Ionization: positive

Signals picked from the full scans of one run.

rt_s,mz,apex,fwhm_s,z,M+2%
6,114.970,1.5e1,3,-,-
6,139.973,1.1e1,5,-,-
7,135.947,1.2e1,7,-,-
7,135.951,9.6e0,4,-,-
9,186.964,2.9e1,8,-,-
10,158.005,1.7e1,8,-,-
12,117.937,2.5e1,7,-,-
12,145.941,2.5e1,6,-,-
13,118.945,1.2e1,9,-,-
13,139.027,9.1e0,9,-,-
16,143.966,2.5e1,12,-,-
17,145.934,2.5e1,3,-,-
17,118.947,1.2e1,10,-,-
18,107.953,1.0e1,6,-,-
19,159.969,1.2e1,8,-,-
20,135.950,1.5e1,6,-,-
20,186.959,2.5e1,9,-,-
21,143.962,2.5e1,4,-,-
21,142.960,1.2e1,6,-,-
22,258.894,9.6e0,3,-,-
22,112.961,1.0e1,4,-,-
26,142.963,1.2e1,5,-,-
26,182.970,1.2e1,5,-,-
26,111.028,9.1e0,4,-,-
30,158.010,1.6e1,12,-,-
31,107.955,9.1e0,4,-,-
32,128.955,3.7e1,22,-,-
32,143.961,1.6e1,5,-,-
32,135.950,1.4e1,15,-,-
33,145.934,2.6e1,9,-,-
35,107.950,9.1e0,6,-,-
36,143.965,2.0e1,6,-,-
38,186.960,2.5e1,12,-,-
38,107.955,1.0e1,4,-,-
39,117.937,3.2e1,5,-,-
40,112.114,3.0e1,5,-,-
42,123.045,3.7e1,3,-,-
42,112.971,3.4e1,4,-,-
42,116.993,3.4e1,4,-,-
42,227.991,2.6e1,3,-,-
42,679.847,1.7e1,3,-,-
43,499.912,5.5e1,4,-,-
43,726.871,5.2e1,4,-,-
43,871.826,4.6e1,4,-,-
43,753.872,4.2e1,3,-,-
43,727.865,4.2e1,4,-,-
43,105.006,4.1e1,4,-,-
43,129.031,4.1e1,4,-,-
43,615.874,3.8e1,3,-,-
43,557.873,3.8e1,4,-,-
43,645.871,3.6e1,2,-,-
43,115.993,3.1e1,4,-,-
43,724.874,2.6e1,3,-,-
43,699.869,2.5e1,3,-,-
43,798.838,2.4e1,3,-,-
43,215.918,2.2e1,4,-,-
43,481.872,2.1e1,4,-,-
43,841.850,2.1e1,3,-,-
43,897.819,2.1e1,3,-,-
43,327.899,2.0e1,3,-,-
43,1099.799,2.0e1,3,-,-
43,911.824,1.6e1,3,-,-
43,1098.807,1.3e1,3,-,-
43,796.824,1.3e1,4,-,-
43,1027.828,9.1e0,3,-,-
43,451.908,5.3e1,3,-,-
43,752.875,5.1e1,4,-,-
43,152.039,3.2e1,4,-,-
43,867.849,3.1e1,3,-,-
43,680.841,3.0e1,3,-,-
43,812.849,2.5e1,3,-,-
43,784.832,2.4e1,4,-,-
43,256.947,2.4e1,3,-,-
43,783.843,2.3e1,4,-,-
43,469.916,2.1e1,3,-,-
43,483.856,1.9e1,3,-,-
43,856.826,1.9e1,3,-,-
43,755.360,1.9e1,3,-,-
43,811.864,1.9e1,4,-,-
43,770.841,1.8e1,3,-,-
43,899.816,1.8e1,4,-,-
44,555.878,3.0e1,3,-,-
44,156.019,2.8e1,4,-,-
44,110.311,2.5e1,3,-,-
44,854.838,1.6e1,3,-,-
44,497.911,4.9e1,4,-,-
44,301.907,2.2e1,4,-,-
44,698.372,1.3e1,4,-,-
45,336.932,3.0e1,4,-,-
45,606.877,4.1e1,4,-,-
45,454.907,3.7e1,4,-,-
50,105.115,5.5e1,3,-,-
50,304.992,5.3e1,2,-,-
50,158.919,4.2e1,6,-,-
50,262.895,4.1e1,4,-,-
50,134.049,3.8e1,4,-,-
51,398.828,2.6e1,4,-,-
51,309.133,2.8e1,4,-,-
52,383.115,2.6e1,3,-,-
52,199.049,2.5e1,3,-,-
